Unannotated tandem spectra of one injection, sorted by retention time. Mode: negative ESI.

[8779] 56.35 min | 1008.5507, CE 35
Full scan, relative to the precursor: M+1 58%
major [above 30% of base peak]:
667.4771, 668.4748, 785.4872
moderate [10-30%]:
655.4741, 669.4573, 672.4656, 786.5846
minor [below 10%]:
353.3444, 671.5220, 784.5167

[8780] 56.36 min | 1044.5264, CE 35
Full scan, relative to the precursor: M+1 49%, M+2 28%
major [above 30% of base peak]:
479.5384, 751.5837, 777.3832, 1013.1387, 1020.8715, 1022.2472, 1027.0146, 1028.9845
moderate [10-30%]:
871.6326, 982.9387

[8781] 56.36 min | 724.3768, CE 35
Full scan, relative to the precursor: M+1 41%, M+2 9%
major [above 30% of base peak]:
644.4599
moderate [10-30%]:
620.5430, 706.4041
minor [below 10%]:
437.3135, 550.4024, 662.4116, 683.9599, 705.7733

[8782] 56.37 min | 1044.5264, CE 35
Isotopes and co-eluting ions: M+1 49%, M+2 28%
major [above 30% of base peak]:
751.5707, 992.0647, 1023.2983, 1027.6062
moderate [10-30%]:
578.3145, 870.7584, 983.1233, 984.4662, 1003.6050, 1026.7854

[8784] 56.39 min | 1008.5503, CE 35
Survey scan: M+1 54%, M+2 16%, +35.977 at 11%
major [above 30% of base peak]:
667.4539, 668.4652, 669.4685
moderate [10-30%]:
353.3543, 654.5436, 655.4690, 672.4575, 784.6572, 785.5369, 786.5834

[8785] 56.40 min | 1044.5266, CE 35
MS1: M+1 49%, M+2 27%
major [above 30% of base peak]:
377.2039, 436.3973, 709.8891, 751.5804
moderate [10-30%]:
939.7720

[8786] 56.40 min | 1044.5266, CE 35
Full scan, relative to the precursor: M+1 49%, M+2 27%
major [above 30% of base peak]:
751.4941, 752.6628, 984.4934, 1005.1794, 1023.6589, 1027.3390
moderate [10-30%]:
578.7014, 802.3887, 961.5315, 1022.6268

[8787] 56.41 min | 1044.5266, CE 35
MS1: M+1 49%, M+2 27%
major [above 30% of base peak]:
581.4692, 623.3702, 729.6198, 961.8989, 964.2383, 984.0225, 1028.0276
moderate [10-30%]:
751.5844, 899.6420, 1024.2815

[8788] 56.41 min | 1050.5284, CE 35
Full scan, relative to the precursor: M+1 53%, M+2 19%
major [above 30% of base peak]:
1032.4387
moderate [10-30%]:
374.1210, 674.4240, 733.4932, 885.4326, 918.6676
minor [below 10%]:
489.3683, 841.5582, 988.5646, 1033.6683

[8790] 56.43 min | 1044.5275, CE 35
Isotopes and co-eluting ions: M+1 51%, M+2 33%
major [above 30% of base peak]:
751.1533, 751.7687, 808.1028, 998.7308, 1000.1639, 1002.5406, 1008.7262, 1026.7203, 1035.0847
moderate [10-30%]:
965.8699

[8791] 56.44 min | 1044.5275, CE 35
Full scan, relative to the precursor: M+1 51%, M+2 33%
major [above 30% of base peak]:
751.4561, 752.6957, 931.6044, 1026.6886, 1027.5688
moderate [10-30%]:
578.5759, 734.5900, 1003.8726, 1008.5161, 1014.6500

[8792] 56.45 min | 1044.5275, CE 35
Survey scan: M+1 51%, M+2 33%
major [above 30% of base peak]:
751.9220, 897.7543, 961.8569, 984.0410, 1005.9796, 1024.7739, 1027.2871, 1028.5588
moderate [10-30%]:
900.9998, 975.4734

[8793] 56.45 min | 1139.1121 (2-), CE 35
major [above 30% of base peak]:
1099.3350
minor [below 10%]:
1087.2406, 1121.2946

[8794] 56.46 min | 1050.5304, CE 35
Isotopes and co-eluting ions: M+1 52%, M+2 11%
major [above 30% of base peak]:
1032.5526
moderate [10-30%]:
374.3177, 674.3849, 733.3774, 885.3582
minor [below 10%]:
489.3713, 656.4058, 790.5078, 918.5120, 988.5688

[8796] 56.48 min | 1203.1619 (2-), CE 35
major [above 30% of base peak]:
1159.2506, 1181.0513, 1181.7365

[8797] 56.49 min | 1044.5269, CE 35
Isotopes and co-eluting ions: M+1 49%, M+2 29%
major [above 30% of base peak]:
950.0930, 961.8738, 984.4568, 1028.5901
moderate [10-30%]:
751.5483, 932.5061, 962.7319, 975.2267, 1005.6011, 1023.8892

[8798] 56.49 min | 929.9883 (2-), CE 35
major [above 30% of base peak]:
808.7197, 905.5129, 906.4996, 912.3964, 913.2612, 918.5348, 921.1237
moderate [10-30%]:
849.1830, 857.6584, 919.5875

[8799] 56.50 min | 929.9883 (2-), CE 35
major [above 30% of base peak]:
905.5421, 912.3873, 912.9901, 918.4992
moderate [10-30%]:
790.5081, 808.6041, 848.4949, 857.1796, 909.2026, 919.5026

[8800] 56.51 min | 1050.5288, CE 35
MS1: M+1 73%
major [above 30% of base peak]:
1032.6304
moderate [10-30%]:
374.3256, 674.4099, 733.4109, 885.3044, 918.6223, 988.6213
minor [below 10%]:
471.4384, 841.4528, 1031.9258

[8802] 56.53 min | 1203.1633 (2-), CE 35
major [above 30% of base peak]:
1159.3218, 1181.2301

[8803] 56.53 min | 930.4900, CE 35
major [above 30% of base peak]:
808.7427, 857.2900, 905.4949, 906.4944, 912.4280, 913.2758, 918.5086, 919.6342
moderate [10-30%]:
848.8270, 921.1804

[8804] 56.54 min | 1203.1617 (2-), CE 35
major [above 30% of base peak]:
1159.7571, 1181.1250, 1181.7502
moderate [10-30%]:
1159.0667
minor [below 10%]:
1095.2977

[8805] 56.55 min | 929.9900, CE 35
major [above 30% of base peak]:
808.6608, 857.1452, 905.4713, 912.3347, 913.0246, 918.5387
moderate [10-30%]:
790.5066, 848.4264, 900.2603, 906.5030

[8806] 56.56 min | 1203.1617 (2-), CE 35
major [above 30% of base peak]:
1159.2153, 1181.0551

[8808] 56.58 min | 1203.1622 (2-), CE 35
major [above 30% of base peak]:
1159.2638, 1181.2308

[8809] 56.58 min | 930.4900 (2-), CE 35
major [above 30% of base peak]:
808.7254, 857.4402, 905.4846, 906.5397, 912.4160, 913.2184, 918.5283, 919.5453
moderate [10-30%]:
848.5493, 920.9871

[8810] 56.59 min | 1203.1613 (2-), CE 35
major [above 30% of base peak]:
1181.4224
moderate [10-30%]:
1159.0916, 1159.7052

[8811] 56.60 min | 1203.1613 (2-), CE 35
major [above 30% of base peak]:
1159.1111, 1181.0801

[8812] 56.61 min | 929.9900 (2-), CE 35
major [above 30% of base peak]:
857.0031, 905.4905, 912.4332, 913.0583, 918.5472
moderate [10-30%]:
790.4633, 808.5821, 848.5485, 906.5927, 919.6462

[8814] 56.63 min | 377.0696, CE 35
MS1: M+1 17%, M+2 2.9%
major [above 30% of base peak]:
297.1752

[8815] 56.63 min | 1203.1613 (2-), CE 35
major [above 30% of base peak]:
1159.4641, 1181.3989
minor [below 10%]:
1160.3448

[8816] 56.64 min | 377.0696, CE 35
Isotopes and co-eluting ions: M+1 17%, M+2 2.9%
major [above 30% of base peak]:
297.1872
moderate [10-30%]:
298.1995

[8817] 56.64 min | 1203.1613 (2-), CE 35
major [above 30% of base peak]:
1159.1913, 1181.1399, 1939.7649
minor [below 10%]:
1172.2748, 1184.5999

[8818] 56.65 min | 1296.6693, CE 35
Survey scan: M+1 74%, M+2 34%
major [above 30% of base peak]:
1278.6320
moderate [10-30%]:
620.4674, 735.5348, 979.5758, 1087.7363
minor [below 10%]:
509.3793, 902.4528, 961.6248, 1131.5853, 1234.7286

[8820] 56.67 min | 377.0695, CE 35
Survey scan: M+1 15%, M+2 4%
major [above 30% of base peak]:
297.1422

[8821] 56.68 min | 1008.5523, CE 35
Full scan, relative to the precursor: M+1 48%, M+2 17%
major [above 30% of base peak]:
667.4625, 784.6025
moderate [10-30%]:
353.3373, 654.4459, 671.5276
minor [below 10%]:
543.3727, 649.4661, 795.5516, 877.5807, 990.4883

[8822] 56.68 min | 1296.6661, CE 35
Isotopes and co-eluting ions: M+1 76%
major [above 30% of base peak]:
1278.6001
moderate [10-30%]:
620.4629, 979.5747, 1087.5995
minor [below 10%]:
509.2781, 717.5022, 735.4701, 902.5631, 1131.5002, 1234.7324

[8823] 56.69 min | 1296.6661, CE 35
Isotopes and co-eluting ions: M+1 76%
major [above 30% of base peak]:
1278.6256, 1279.6191
moderate [10-30%]:
620.3995, 621.4449, 735.4413, 902.5035, 979.5331, 1087.6104, 1131.5186
minor [below 10%]:
980.5078

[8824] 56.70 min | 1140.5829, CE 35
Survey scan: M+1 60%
major [above 30% of base peak]:
1016.4873, 1060.6052, 1099.6338, 1100.2590, 1122.4857
moderate [10-30%]:
1121.7737
minor [below 10%]:
865.5260, 966.7374, 1042.5663, 1078.5002

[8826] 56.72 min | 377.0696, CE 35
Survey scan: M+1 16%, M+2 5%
major [above 30% of base peak]:
297.1208

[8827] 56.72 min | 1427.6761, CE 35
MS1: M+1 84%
major [above 30% of base peak]:
1347.6715, 1409.5619
moderate [10-30%]:
1253.6671, 1323.7083, 1365.5605
minor [below 10%]:
1198.5129, 1329.6941, 1349.8533, 1367.7058, 1391.5925

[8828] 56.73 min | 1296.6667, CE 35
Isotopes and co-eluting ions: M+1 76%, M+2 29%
major [above 30% of base peak]:
1278.6664
moderate [10-30%]:
620.4172, 735.4922, 979.5952
minor [below 10%]:
717.4937, 902.5215, 961.6057, 1087.6423, 1131.6851, 1234.6917

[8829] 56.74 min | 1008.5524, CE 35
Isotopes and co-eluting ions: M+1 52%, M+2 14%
major [above 30% of base peak]:
667.5010, 784.4911
moderate [10-30%]:
654.3770, 671.4900, 990.6250
minor [below 10%]:
353.2471, 543.4607, 649.4360, 877.4578, 879.6102

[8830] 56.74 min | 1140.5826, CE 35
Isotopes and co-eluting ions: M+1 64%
major [above 30% of base peak]:
1016.4865, 1060.5190, 1099.6179, 1100.2582, 1122.5273
minor [below 10%]:
865.6597, 966.5436, 1042.5750, 1078.5532, 1121.8785

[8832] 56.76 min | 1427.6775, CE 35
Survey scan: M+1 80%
major [above 30% of base peak]:
1347.6040, 1409.5193
moderate [10-30%]:
1253.6536, 1323.6365, 1365.7039
minor [below 10%]:
1198.5186, 1329.6523, 1349.6085, 1391.5291

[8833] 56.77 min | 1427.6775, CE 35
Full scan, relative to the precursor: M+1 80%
major [above 30% of base peak]:
1347.6296, 1409.5559
moderate [10-30%]:
1253.6724, 1323.6388, 1365.5884
minor [below 10%]:
1329.6172, 1348.6887, 1391.5613, 1408.9159, 1410.7072

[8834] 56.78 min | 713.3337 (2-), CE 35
major [above 30% of base peak]:
673.5475
minor [below 10%]:
660.4532, 661.3802, 664.6420, 682.4652, 695.5726

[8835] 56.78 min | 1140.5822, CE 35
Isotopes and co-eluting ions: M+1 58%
major [above 30% of base peak]:
1016.5732, 1060.5209, 1099.8723, 1122.5957
minor [below 10%]:
966.6782, 1042.5459, 1078.6176, 1100.7310, 1104.6802, 1121.9246

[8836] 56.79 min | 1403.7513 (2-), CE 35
major [above 30% of base peak]:
1319.8285, 1341.8817, 1381.8621
moderate [10-30%]:
1095.1227, 1307.8354, 1363.4868, 1372.7510
minor [below 10%]:
1329.9525, 1350.7095, 1385.8723

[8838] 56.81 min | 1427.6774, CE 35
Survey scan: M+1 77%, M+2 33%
major [above 30% of base peak]:
1347.5950, 1409.4906
moderate [10-30%]:
1253.5813, 1323.6855, 1365.6641
minor [below 10%]:
1329.5176, 1391.5876

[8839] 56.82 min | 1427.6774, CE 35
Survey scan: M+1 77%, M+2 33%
major [above 30% of base peak]:
1347.6035, 1409.5385
moderate [10-30%]:
1253.6637, 1323.6748, 1365.5864
minor [below 10%]:
1324.6895, 1329.6753, 1348.6075, 1391.5276, 1410.6813

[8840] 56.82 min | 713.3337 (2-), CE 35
major [above 30% of base peak]:
673.5331
minor [below 10%]:
660.4919, 661.4379, 682.4083, 695.4681

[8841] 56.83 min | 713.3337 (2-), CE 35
major [above 30% of base peak]:
673.6546
moderate [10-30%]:
661.6422
minor [below 10%]:
660.6635, 674.4462, 682.6391, 695.6354

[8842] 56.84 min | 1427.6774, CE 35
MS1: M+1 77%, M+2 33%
major [above 30% of base peak]:
1348.5759, 1410.5717
moderate [10-30%]:
1254.6781, 1324.6283, 1349.5870, 1366.6718
minor [below 10%]:
1253.7737, 1330.6084, 1392.5913, 1411.5287

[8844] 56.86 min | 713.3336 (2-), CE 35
major [above 30% of base peak]:
673.5311
minor [below 10%]:
660.5171, 661.5483, 664.6155, 682.5014

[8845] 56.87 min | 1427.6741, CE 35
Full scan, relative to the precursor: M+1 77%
major [above 30% of base peak]:
1347.5961, 1348.6017, 1409.5673
moderate [10-30%]:
1253.6654, 1323.6062, 1365.5702, 1410.5841
minor [below 10%]:
1324.6349, 1366.6479, 1391.5913

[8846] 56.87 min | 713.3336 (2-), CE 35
major [above 30% of base peak]:
673.6334
moderate [10-30%]:
661.6689
minor [below 10%]:
660.6645, 674.4640, 682.7000, 695.5369

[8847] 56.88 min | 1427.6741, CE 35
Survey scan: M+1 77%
major [above 30% of base peak]:
1348.6438, 1410.5511
moderate [10-30%]:
1254.7335, 1324.6307, 1349.6350, 1366.6779, 1411.6346
minor [below 10%]:
1254.0881, 1347.8882, 1392.5582

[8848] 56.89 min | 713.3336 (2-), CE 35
major [above 30% of base peak]:
673.6510
moderate [10-30%]:
661.7047, 674.5099
minor [below 10%]:
660.6618, 664.7748, 682.6406, 695.6085

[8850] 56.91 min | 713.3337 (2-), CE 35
major [above 30% of base peak]:
673.6687
moderate [10-30%]:
661.6617
minor [below 10%]:
660.5972, 664.7068, 674.4771, 682.5839, 695.5447

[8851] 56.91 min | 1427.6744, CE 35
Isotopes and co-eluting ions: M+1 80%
major [above 30% of base peak]:
1348.5857, 1410.5178
moderate [10-30%]:
1254.6615, 1324.5455, 1349.7124, 1366.6064
minor [below 10%]:
1325.5481, 1330.5532, 1392.5360, 1411.6154

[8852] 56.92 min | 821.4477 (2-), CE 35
major [above 30% of base peak]:
799.5200

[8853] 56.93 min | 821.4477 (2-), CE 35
major [above 30% of base peak]:
799.6031

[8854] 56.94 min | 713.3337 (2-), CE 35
major [above 30% of base peak]:
673.6759
moderate [10-30%]:
674.4767
minor [below 10%]:
660.6020, 661.6735, 682.5960

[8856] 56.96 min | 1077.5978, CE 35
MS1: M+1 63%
major [above 30% of base peak]:
1033.5732

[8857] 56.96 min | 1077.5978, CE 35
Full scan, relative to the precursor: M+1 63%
major [above 30% of base peak]:
1033.6328, 1034.5857

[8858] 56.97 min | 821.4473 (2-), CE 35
major [above 30% of base peak]:
799.5010

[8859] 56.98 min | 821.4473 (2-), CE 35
major [above 30% of base peak]:
799.6624

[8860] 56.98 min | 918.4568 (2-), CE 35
major [above 30% of base peak]:
580.5289
moderate [10-30%]:
760.1880, 854.2296, 1161.6100, 1690.7220, 1691.7263
minor [below 10%]:
581.4636, 896.5350, 897.1898, 1593.7515

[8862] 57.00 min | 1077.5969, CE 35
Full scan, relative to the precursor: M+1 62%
major [above 30% of base peak]:
1033.5840

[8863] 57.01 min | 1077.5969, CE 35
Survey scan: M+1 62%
major [above 30% of base peak]:
1033.7722, 1034.6267

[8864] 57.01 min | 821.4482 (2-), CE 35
major [above 30% of base peak]:
799.5069

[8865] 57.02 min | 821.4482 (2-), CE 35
major [above 30% of base peak]:
799.5972

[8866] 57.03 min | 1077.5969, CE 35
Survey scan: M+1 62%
major [above 30% of base peak]:
1034.5967
moderate [10-30%]:
1035.5641

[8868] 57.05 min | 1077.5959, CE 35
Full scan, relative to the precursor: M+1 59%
major [above 30% of base peak]:
1033.5977

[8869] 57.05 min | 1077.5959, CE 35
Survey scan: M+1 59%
major [above 30% of base peak]:
1033.6591, 1034.5891

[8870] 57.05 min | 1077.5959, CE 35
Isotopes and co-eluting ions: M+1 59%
major [above 30% of base peak]:
1034.5773
moderate [10-30%]:
1035.5491

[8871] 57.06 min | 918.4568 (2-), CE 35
major [above 30% of base peak]:
580.3815, 581.0627, 854.2413, 1690.7175
moderate [10-30%]:
760.6567, 887.7905, 896.7114, 900.5589, 1161.6040, 1691.7145

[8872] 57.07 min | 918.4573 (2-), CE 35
major [above 30% of base peak]:
580.5986, 854.3206
moderate [10-30%]:
760.1599, 887.8427, 900.6212, 1161.5635, 1690.8386, 1691.7805
minor [below 10%]:
896.4436, 897.0948

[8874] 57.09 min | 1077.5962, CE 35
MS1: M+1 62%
major [above 30% of base peak]:
1034.5872
moderate [10-30%]:
1035.5542

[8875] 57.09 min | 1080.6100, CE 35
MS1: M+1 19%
major [above 30% of base peak]:
1035.5463, 1036.6086

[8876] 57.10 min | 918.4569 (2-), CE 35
major [above 30% of base peak]:
580.5480, 854.3234
moderate [10-30%]:
760.1116, 887.7241, 896.7643, 1690.7126, 1691.7784
minor [below 10%]:
581.5075, 1161.5649, 1594.8406

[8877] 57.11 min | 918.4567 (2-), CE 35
major [above 30% of base peak]:
580.5900, 854.1897
moderate [10-30%]:
760.2068, 1161.5092, 1690.7736, 1691.6995
minor [below 10%]:
887.7604, 896.5463, 900.4329, 1593.7101

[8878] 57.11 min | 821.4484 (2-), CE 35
major [above 30% of base peak]:
799.7709
minor [below 10%]:
800.6136

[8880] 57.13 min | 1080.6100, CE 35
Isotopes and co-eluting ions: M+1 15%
major [above 30% of base peak]:
1035.6382, 1036.6072
moderate [10-30%]:
1034.9263

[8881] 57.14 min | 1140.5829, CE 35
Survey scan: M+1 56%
major [above 30% of base peak]:
1016.6248, 1060.5566, 1100.3372, 1122.5029
moderate [10-30%]:
966.6594, 1099.5645
minor [below 10%]:
1042.4989, 1078.4790, 1104.5015, 1121.7065

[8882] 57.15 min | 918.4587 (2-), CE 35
major [above 30% of base peak]:
580.5165, 854.2582
moderate [10-30%]:
896.4503, 1690.7728, 1691.6877
minor [below 10%]:
760.0379, 805.3897, 887.6317, 899.4401, 1593.8525

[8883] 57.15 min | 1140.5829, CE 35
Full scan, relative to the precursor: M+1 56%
major [above 30% of base peak]:
1016.6050, 1060.5369, 1061.5298, 1122.4043
moderate [10-30%]:
966.5604, 967.6923, 1017.6315, 1123.4133
minor [below 10%]:
992.6278, 1078.4937

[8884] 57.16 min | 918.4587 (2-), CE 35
major [above 30% of base peak]:
580.6196, 854.2612
moderate [10-30%]:
581.4288, 760.2523, 855.1347, 887.8043, 896.8482, 1690.7292, 1691.7727
minor [below 10%]:
1692.8092

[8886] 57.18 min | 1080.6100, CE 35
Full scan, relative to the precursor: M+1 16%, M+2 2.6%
major [above 30% of base peak]:
1035.6172, 1036.6051
moderate [10-30%]:
1034.6150

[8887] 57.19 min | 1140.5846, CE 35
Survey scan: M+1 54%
major [above 30% of base peak]:
1016.4885, 1060.5673, 1122.3120
moderate [10-30%]:
966.6384, 1078.4280, 1099.7568
minor [below 10%]:
865.6497, 992.5642, 1036.5156, 1042.6191

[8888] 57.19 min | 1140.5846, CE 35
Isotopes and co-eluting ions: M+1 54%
major [above 30% of base peak]:
1016.6111, 1060.4946, 1061.4995, 1122.3658
moderate [10-30%]:
966.6516, 967.6575, 1017.7001, 1123.4497
minor [below 10%]:
992.5757, 1078.5118

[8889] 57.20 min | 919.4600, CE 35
major [above 30% of base peak]:
580.6368
moderate [10-30%]:
581.3781, 760.3759, 854.2175, 854.8780, 887.9765, 896.9123, 897.5679
minor [below 10%]:
638.2180, 900.8860

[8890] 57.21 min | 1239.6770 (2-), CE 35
major [above 30% of base peak]:
556.4353, 588.6016, 771.4929, 816.6019, 882.4374, 899.6058, 1012.5323, 1222.6697, 1225.4414
moderate [10-30%]:
570.8665

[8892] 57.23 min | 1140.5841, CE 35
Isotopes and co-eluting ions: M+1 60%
major [above 30% of base peak]:
966.6742, 1016.5726, 1060.4977, 1122.4653
moderate [10-30%]:
1099.7786
minor [below 10%]:
865.7028, 992.6079, 1036.4752, 1042.5000, 1078.5181

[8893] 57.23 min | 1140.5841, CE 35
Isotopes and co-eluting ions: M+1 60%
major [above 30% of base peak]:
966.6057, 1016.6035, 1060.5182, 1061.6213, 1122.4514
moderate [10-30%]:
967.7275, 1017.6431, 1123.4747
minor [below 10%]:
992.5596, 1078.5037

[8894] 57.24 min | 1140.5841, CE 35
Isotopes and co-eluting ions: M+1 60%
major [above 30% of base peak]:
1017.6667, 1061.4670, 1062.5452, 1123.4435
moderate [10-30%]:
967.6122, 1018.6238, 1079.3708, 1124.4910
minor [below 10%]:
968.5408, 1017.0369

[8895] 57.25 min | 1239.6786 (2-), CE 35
major [above 30% of base peak]:
588.6089, 771.4769, 816.5782, 899.5388, 1221.9102, 1222.7640
moderate [10-30%]:
882.5260, 1012.7084, 1217.7314, 1984.1311

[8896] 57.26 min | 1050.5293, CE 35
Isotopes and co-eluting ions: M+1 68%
major [above 30% of base peak]:
966.1825, 1032.5103
moderate [10-30%]:
674.4625, 733.5381, 885.3772, 988.3624
minor [below 10%]:
374.3411, 489.4215, 656.3787, 918.4495

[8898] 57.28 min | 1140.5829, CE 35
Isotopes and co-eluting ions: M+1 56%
major [above 30% of base peak]:
967.6162, 1061.5233, 1062.5690, 1123.4176
moderate [10-30%]:
1017.6453, 1018.5393, 1079.3922, 1124.4822
minor [below 10%]:
968.6576, 993.5833

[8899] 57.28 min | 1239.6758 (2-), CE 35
major [above 30% of base peak]:
771.3650, 816.5585, 882.6145, 899.6008, 1012.6809, 1222.6768
moderate [10-30%]:
588.5093, 700.3973, 798.4893, 1075.4985

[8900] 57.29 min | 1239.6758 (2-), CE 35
major [above 30% of base peak]:
771.4837, 816.6017, 882.5364, 1222.5817
moderate [10-30%]:
556.5032, 700.4985, 899.4730, 1012.7141, 1075.6865
minor [below 10%]:
1217.4873

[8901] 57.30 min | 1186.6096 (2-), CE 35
major [above 30% of base peak]:
1090.8208, 1102.8015, 1155.8480, 1164.8843
moderate [10-30%]:
1124.7773, 1133.5975, 1134.2887, 1146.5969
minor [below 10%]:
1111.7705, 1156.9021

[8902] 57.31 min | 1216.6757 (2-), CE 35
major [above 30% of base peak]:
1053.9384, 1195.8807
moderate [10-30%]:
845.4679, 996.3844, 1045.5483, 1053.0205, 1125.8186, 1196.7717, 1569.8243, 1995.1067

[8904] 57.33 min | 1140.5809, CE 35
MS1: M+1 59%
major [above 30% of base peak]:
967.6824, 1017.6846, 1061.5143, 1062.5210, 1123.4407
moderate [10-30%]:
966.7472, 968.5656, 1018.6394, 1079.6626, 1124.4502

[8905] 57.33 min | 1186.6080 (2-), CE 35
major [above 30% of base peak]:
1090.5400, 1102.8286, 1155.8582, 1164.8445
moderate [10-30%]:
1091.2178, 1124.8107, 1133.9230, 1146.7666, 1156.8438
minor [below 10%]:
1168.8215

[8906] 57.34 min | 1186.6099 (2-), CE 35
major [above 30% of base peak]:
1090.8350, 1102.8539, 1103.6643, 1155.7979, 1164.8784
moderate [10-30%]:
1112.7823, 1125.2521, 1133.8210, 1156.6277, 1165.6537

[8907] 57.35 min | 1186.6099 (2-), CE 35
major [above 30% of base peak]:
1090.6541, 1102.5890, 1155.5565, 1164.5820
moderate [10-30%]:
871.4089, 1111.8848, 1124.4862, 1133.6704, 1146.5773, 1660.8182

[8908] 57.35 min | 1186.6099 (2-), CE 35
major [above 30% of base peak]:
1091.1165, 1103.4734, 1156.2385, 1165.0629, 1165.7446
moderate [10-30%]:
1091.8870, 1102.7930, 1125.2114, 1134.2675, 1157.1987

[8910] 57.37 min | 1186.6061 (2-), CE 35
major [above 30% of base peak]:
1090.4429, 1091.1088, 1102.8358, 1124.8330, 1155.8673, 1164.8436
moderate [10-30%]:
1112.2076, 1133.8436, 1146.8594, 1168.8877

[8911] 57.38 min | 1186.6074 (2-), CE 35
major [above 30% of base peak]:
1090.5898, 1102.6045, 1155.6321, 1164.5840
moderate [10-30%]:
962.5107, 1111.6963, 1124.5000, 1133.5762, 1146.5093, 1156.5336

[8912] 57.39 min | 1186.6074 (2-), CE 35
major [above 30% of base peak]:
1090.5522, 1091.4027, 1102.8885, 1155.9014, 1164.8650
moderate [10-30%]:
1103.6589, 1125.2235, 1134.3099, 1156.7744, 1165.6577

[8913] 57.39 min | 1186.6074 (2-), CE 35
major [above 30% of base peak]:
1090.9619, 1103.2930, 1125.2716, 1156.3185, 1165.0945, 1165.8257, 1996.2136
moderate [10-30%]:
1091.8804, 1104.1648, 1134.2872

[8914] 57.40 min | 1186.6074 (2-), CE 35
major [above 30% of base peak]:
1091.8346, 1103.5315, 1104.2920, 1125.7349, 1156.7717, 1165.8062
moderate [10-30%]:
1091.0010, 1112.9031, 1134.4888, 1147.7081

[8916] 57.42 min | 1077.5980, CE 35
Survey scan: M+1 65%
major [above 30% of base peak]:
1033.5790

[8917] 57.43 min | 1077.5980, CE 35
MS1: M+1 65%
major [above 30% of base peak]:
1033.6399, 1034.6011

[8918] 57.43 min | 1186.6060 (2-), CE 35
major [above 30% of base peak]:
1090.5928, 1102.6394, 1155.5548, 1164.6182
moderate [10-30%]:
1089.7552, 1111.7469, 1112.5327, 1124.4689, 1133.5726, 1146.5942

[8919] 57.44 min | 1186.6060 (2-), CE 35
major [above 30% of base peak]:
1090.9634, 1102.8601, 1103.6133, 1155.8456, 1164.8590
moderate [10-30%]:
1090.1282, 1091.6842, 1124.7808, 1133.8167, 1165.7122

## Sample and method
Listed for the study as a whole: food metagenome, blank sample
Mass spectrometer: LTQ-FT (Thermo Fisher Scientific)
Sample: organism: food metagenome; food: Cheeses (processed)
Study: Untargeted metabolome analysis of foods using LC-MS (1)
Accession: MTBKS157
